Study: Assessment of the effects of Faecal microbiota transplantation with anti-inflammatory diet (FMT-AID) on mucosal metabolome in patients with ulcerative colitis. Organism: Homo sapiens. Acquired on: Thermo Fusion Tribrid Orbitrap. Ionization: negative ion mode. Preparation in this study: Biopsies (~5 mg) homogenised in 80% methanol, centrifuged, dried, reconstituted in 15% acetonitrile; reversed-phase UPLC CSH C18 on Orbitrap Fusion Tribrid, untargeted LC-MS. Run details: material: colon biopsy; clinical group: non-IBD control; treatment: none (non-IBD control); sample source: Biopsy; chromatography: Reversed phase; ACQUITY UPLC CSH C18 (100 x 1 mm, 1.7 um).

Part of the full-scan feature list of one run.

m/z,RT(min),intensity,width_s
195.817,1.59,2.9e5,37
286.926,1.59,1.6e5,12
288.923,1.59,1.5e5,14
197.815,1.59,1.1e5,20
158.847,1.59,7.2e4,30
250.949,1.59,6.7e4,12
161.842,1.59,6.6e4,23
144.870,1.59,6.5e4,16
290.920,1.59,5.2e4,12
199.813,1.59,5.2e4,32
192.990,1.59,4.8e4,9
108.902,1.59,4.6e4,16
159.845,1.59,3.9e4,27
168.043,1.59,2.7e4,32
185.057,1.59,2.4e4,14
130.889,1.59,2.4e4,9
309.103,1.59,2.2e4,32
166.835,1.62,1.5e5,16
152.996,1.62,1.3e5,39
166.837,1.62,9.6e4,12
156.896,1.62,8.5e4,25
168.832,1.62,7.5e4,19
96.922,1.62,6.6e4,21
154.919,1.62,6.1e4,25
406.013,1.62,4.8e4,23
211.874,1.62,4.4e4,25
138.921,1.62,3.2e4,23
258.994,1.62,3.2e4,21
508.896,1.62,2.9e4,21
261.074,1.62,2.6e4,21
254.981,1.62,2.5e4,18
148.864,1.62,2.4e4,12
128.892,1.62,2.3e4,9
180.860,1.62,2.2e4,16
180.030,1.62,2.2e4,20
344.076,1.62,2.1e4,18
193.822,1.62,2.1e4,19
163.061,1.62,1.7e4,20
404.016,1.65,1.4e5,25
154.899,1.65,1.3e5,23
174.887,1.65,9.6e4,25
187.874,1.65,6.6e4,30
150.888,1.65,4.1e4,39
134.897,1.65,3.7e4,9
197.824,1.65,3.5e4,23
150.890,1.65,3.2e4,23
206.049,1.65,3.2e4,23
195.828,1.65,3.1e4,14
187.109,1.65,3.0e4,9
184.038,1.65,2.8e4,7
214.884,1.65,2.6e4,25
506.899,1.65,2.6e4,16
281.115,1.65,1.7e4,11
222.799,1.65,1.7e4,9
243.756,1.68,2.5e5,23
310.103,1.68,4.0e4,11
196.985,1.68,4.0e4,30
152.884,1.68,3.9e4,19
201.796,1.68,3.8e4,32
198.636,1.68,3.8e4,19
196.627,1.68,3.6e4,12
195.001,1.68,3.4e4,30
114.020,1.68,3.3e4,144
473.930,1.68,2.7e4,14
260.768,1.68,2.4e4,21
475.927,1.68,1.8e4,12
217.120,1.68,1.7e4,18
239.761,1.71,2.2e5,21
80.917,1.71,8.9e4,46
78.919,1.71,7.9e4,39
613.142,1.71,6.8e4,34
409.657,1.71,5.2e4,11
232.000,1.71,4.3e4,21
273.967,1.71,3.5e4,16
176.884,1.71,3.2e4,21
201.871,1.71,2.6e4,12
171.832,1.71,2.2e4,20
102.020,1.71,2.1e4,262
127.874,1.71,1.8e4,14
281.739,1.71,1.5e4,7
195.816,1.74,2.4e5,19
413.651,1.74,1.7e5,11
411.654,1.74,1.5e5,11
199.811,1.74,1.4e5,21
297.734,1.74,1.1e5,12
415.648,1.74,1.1e5,11
256.997,1.74,9.8e4,25
439.685,1.74,8.5e4,9
441.682,1.74,8.4e4,9
380.988,1.74,7.8e4,25
295.737,1.74,7.6e4,12
245.753,1.74,6.5e4,23
445.982,1.74,6.5e4,27
185.022,1.74,6.2e4,34
443.679,1.74,6.1e4,11
299.731,1.74,4.5e4,12
417.645,1.74,4.4e4,11
437.689,1.74,3.5e4,9
216.919,1.74,3.1e4,50
282.917,1.74,2.9e4,12
348.061,1.74,2.7e4,32
485.869,1.74,2.7e4,14
382.986,1.74,2.5e4,14
210.018,1.74,2.3e4,16
315.885,1.77,1.8e5,16
166.009,1.77,9.7e4,14
353.859,1.77,4.1e4,14
475.100,1.77,3.9e4,12
247.965,1.77,3.7e4,14
243.953,1.77,3.4e4,9
483.872,1.77,3.0e4,12
270.961,1.77,2.9e4,16
172.868,1.77,2.2e4,18
188.857,1.77,2.1e4,16
94.990,1.77,2.0e4,11
607.079,1.77,2.0e4,25
128.881,1.77,1.8e4,14
163.847,1.80,1.5e5,11
161.850,1.80,1.4e5,27
179.842,1.80,1.3e5,28
177.845,1.80,1.2e5,30
248.979,1.80,1.2e5,18
203.844,1.80,1.2e5,23
317.882,1.80,1.1e5,16
300.040,1.80,6.4e4,59
351.862,1.80,5.5e4,14
211.831,1.80,5.4e4,12
206.840,1.80,4.2e4,28
189.871,1.80,4.1e4,27
444.024,1.80,3.6e4,20
181.839,1.80,3.5e4,25
124.895,1.80,2.9e4,14
221.825,1.80,2.9e4,16
538.084,1.80,2.8e4,14
232.859,1.80,2.6e4,11
277.913,1.80,2.5e4,12
536.070,1.80,2.1e4,25
181.918,1.80,2.1e4,11
226.013,1.83,2.3e5,16
225.846,1.83,2.2e5,7
217.866,1.83,2.2e5,30
125.873,1.83,1.9e5,27
220.856,1.83,1.9e5,9
185.875,1.83,1.6e5,9
122.894,1.83,1.4e5,12
119.947,1.83,1.2e5,20
102.957,1.83,9.3e4,18
159.860,1.83,7.9e4,12
279.768,1.83,6.9e4,14
277.771,1.83,6.6e4,16
241.794,1.83,6.5e4,18
105.019,1.83,6.4e4,30
164.927,1.83,5.3e4,27
121.944,1.83,4.7e4,18
216.854,1.83,4.7e4,30
124.891,1.83,4.2e4,16
243.791,1.83,4.1e4,18
170.871,1.83,4.1e4,28
250.976,1.83,4.0e4,16
173.093,1.83,3.5e4,18
165.844,1.83,3.5e4,23
231.864,1.83,2.9e4,16
189.862,1.83,2.6e4,11
126.881,1.83,2.3e4,12
431.035,1.83,2.2e4,12
93.008,1.83,2.0e4,18
410.048,1.83,1.9e4,11
166.925,1.83,1.8e4,14
255.909,1.83,1.8e4,7
117.056,1.83,1.6e4,14
213.889,1.85,2.4e5,9
225.898,1.85,2.0e5,18
339.854,1.85,1.5e5,9
215.887,1.85,1.4e5,9
341.851,1.85,1.3e5,9
295.094,1.85,1.2e5,14
247.995,1.85,1.1e5,21
128.038,1.85,9.4e4,16
220.815,1.85,9.3e4,7
218.817,1.85,8.5e4,7
267.954,1.85,5.8e4,18
227.895,1.85,5.5e4,18
135.902,1.85,5.2e4,16
343.848,1.85,4.7e4,7
219.863,1.85,3.3e4,25
219.932,1.85,3.0e4,11
235.919,1.85,3.0e4,25
199.899,1.85,2.6e4,14
253.909,1.85,2.6e4,11
264.927,1.85,2.5e4,11
409.053,1.85,2.4e4,9
259.817,1.88,3.0e5,9
252.901,1.88,1.9e5,11
224.827,1.88,1.6e5,9
222.830,1.88,1.6e5,9
163.897,1.88,1.2e5,11
279.060,1.88,1.1e5,16
219.846,1.88,1.0e5,11
187.861,1.88,9.7e4,11
254.898,1.88,9.7e4,13
119.908,1.88,9.0e4,11
286.882,1.88,8.9e4,9
132.868,1.88,7.9e4,13
200.040,1.88,7.4e4,39
128.037,1.88,7.2e4,20
265.851,1.88,7.1e4,11
262.930,1.88,7.1e4,14
257.078,1.88,6.7e4,16
184.955,1.88,6.6e4,43
301.827,1.88,6.6e4,7
299.830,1.88,6.5e4,7
189.858,1.88,6.0e4,11
221.843,1.88,6.0e4,9
253.827,1.88,5.6e4,7
247.985,1.88,5.6e4,18
256.823,1.88,5.1e4,7
226.824,1.88,4.5e4,7
294.869,1.88,4.4e4,9
359.880,1.88,4.3e4,25
267.849,1.88,4.1e4,12
308.055,1.88,4.1e4,11
134.865,1.88,4.0e4,30
258.820,1.88,4.0e4,9
261.814,1.88,3.9e4,5
165.894,1.88,3.8e4,9
129.032,1.88,3.7e4,18
275.880,1.88,3.5e4,13
361.878,1.88,3.3e4,30
128.040,1.88,3.1e4,14
229.875,1.88,3.1e4,13
310.970,1.88,3.1e4,53
217.932,1.88,2.9e4,11
284.016,1.88,2.4e4,11
474.054,1.88,2.2e4,11
414.045,1.88,2.1e4,9
134.866,1.88,2.1e4,7
298.906,1.88,2.0e4,11
191.030,1.88,1.8e4,21
136.863,1.88,1.7e4,25
171.066,1.88,1.6e4,27
213.013,1.91,2.0e5,14
242.008,1.91,1.9e5,9
197.902,1.91,7.3e4,9
348.889,1.91,6.2e4,7
350.886,1.91,4.1e4,7
394.957,1.91,3.3e4,9
151.020,1.91,3.3e4,7
257.994,1.91,3.3e4,13
261.852,1.91,2.9e4,9
288.988,1.91,2.8e4,53
267.026,1.91,2.8e4,25
297.980,1.91,2.7e4,39
241.883,1.91,2.4e4,11
405.030,1.91,2.4e4,36
452.073,1.91,2.0e4,9
457.942,1.91,2.0e4,30
280.069,1.94,2.7e5,9
227.961,1.94,2.2e5,13
246.935,1.94,2.1e5,9
302.051,1.94,2.0e5,9
208.985,1.94,1.9e5,11
272.958,1.94,1.1e5,13
118.927,1.94,1.0e5,179
290.945,1.94,9.9e4,29
275.998,1.94,9.8e4,37
270.986,1.94,7.7e4,11
210.958,1.94,6.5e4,7
372.975,1.94,6.5e4,13
187.003,1.94,6.4e4,9
248.932,1.94,6.0e4,9
341.909,1.94,5.6e4,39
210.982,1.94,5.5e4,9
287.942,1.94,5.5e4,43
435.959,1.94,5.3e4,37
310.979,1.94,4.7e4,39
252.917,1.94,4.7e4,13
204.943,1.94,4.5e4,9
351.072,1.94,4.4e4,9
247.094,1.94,4.3e4,18
298.958,1.94,3.5e4,9
475.064,1.94,3.1e4,7
159.965,1.94,3.0e4,50
268.964,1.94,2.8e4,9
244.940,1.94,2.5e4,36
203.946,1.94,2.5e4,11
158.941,1.94,2.4e4,67
152.023,1.97,2.9e5,11
249.003,1.97,2.7e5,11
144.924,1.97,2.7e5,27
219.014,1.97,2.6e5,13
114.934,1.97,2.0e5,147
236.004,1.97,2.0e5,11
132.923,1.97,1.3e5,25
159.939,1.97,1.2e5,65
108.020,1.97,1.1e5,11
303.060,1.97,8.0e4,7
181.947,1.97,7.5e4,41
238.026,1.97,6.3e4,13
365.036,1.97,5.6e4,9
296.957,1.97,5.5e4,11
370.995,1.97,5.3e4,11
161.936,1.97,4.8e4,69
270.976,1.97,4.6e4,11
113.926,1.97,4.2e4,154
331.092,1.97,3.9e4,7
360.153,1.97,3.7e4,18
216.020,1.97,3.6e4,14
280.985,1.97,3.4e4,9
251.952,1.97,3.1e4,7
145.924,1.97,2.9e4,124
142.925,1.97,2.2e4,82
150.023,1.97,1.9e4,62
273.943,1.97,1.5e4,7
383.124,2.00,2.4e5,11
204.034,2.00,1.6e5,11
217.016,2.00,1.5e5,14
151.023,2.00,1.3e5,11
105.019,2.00,7.6e4,16
306.046,2.00,5.7e4,14
196.062,2.00,4.2e4,13
327.998,2.00,3.5e4,11
226.016,2.00,2.5e4,11
526.086,2.00,2.3e4,9
191.027,2.00,2.3e4,30
265.045,2.00,2.3e4,9
399.080,2.00,2.3e4,16
264.029,2.00,2.2e4,7
513.026,2.00,2.2e4,7
126.056,2.00,2.1e4,11
423.011,2.00,2.1e4,9
322.989,2.03,2.9e5,11
324.987,2.03,2.8e5,11
443.108,2.03,1.5e5,11
173.009,2.03,9.1e4,27
448.104,2.03,8.0e4,11
300.026,2.03,6.7e4,14
261.942,2.03,5.3e4,27
279.030,2.03,5.2e4,7
325.997,2.03,5.2e4,13
287.053,2.03,3.8e4,48
310.026,2.03,3.7e4,11
435.090,2.03,2.9e4,18
377.085,2.03,2.9e4,13
333.032,2.03,2.5e4,13
375.015,2.03,2.3e4,16
82.954,2.03,2.1e4,32
325.044,2.06,1.8e5,18
289.059,2.06,1.2e5,13
243.057,2.06,1.1e5,14
244.060,2.06,1.1e5,16
523.055,2.06,9.3e4,11
191.015,2.06,7.3e4,23
185.007,2.06,6.2e4,9
384.082,2.06,5.7e4,14
199.942,2.06,5.2e4,25
301.022,2.06,5.0e4,18
216.945,2.06,4.7e4,11
201.997,2.06,4.3e4,11
359.005,2.06,4.1e4,16
152.986,2.06,3.8e4,79
166.018,2.06,3.7e4,53
103.004,2.06,3.6e4,72
130.944,2.06,3.4e4,29
453.101,2.06,2.2e4,9
133.992,2.06,2.2e4,28
456.085,2.06,2.1e4,9
112.015,2.06,2.0e4,168
416.059,2.06,1.9e4,9
69.760,2.06,1.5e4,9
319.079,2.09,2.8e5,14
567.100,2.09,2.1e5,16
342.988,2.09,1.9e5,16
110.025,2.09,1.5e5,14
307.056,2.09,1.2e5,20
331.079,2.09,1.0e5,14
191.025,2.09,7.5e4,34
347.074,2.09,7.4e4,18
495.119,2.09,6.9e4,13
362.000,2.09,6.5e4,16
446.119,2.09,5.7e4,11
191.024,2.09,5.1e4,23
487.133,2.09,4.8e4,9
259.058,2.09,4.5e4,13
503.093,2.09,4.4e4,16
316.042,2.09,3.9e4,14
414.001,2.09,3.5e4,7
72.267,2.09,3.3e4,14
317.063,2.09,3.2e4,14
76.514,2.09,2.7e4,16
369.072,2.09,2.3e4,9
276.929,2.09,2.3e4,41
355.056,2.09,2.1e4,9
390.994,2.09,1.9e4,7
75.009,2.12,1.8e5,144
200.057,2.12,1.5e5,14
243.055,2.12,1.5e5,14
327.024,2.12,1.2e5,18
306.048,2.12,9.7e4,18
259.008,2.12,9.6e4,36
540.045,2.12,9.6e4,13
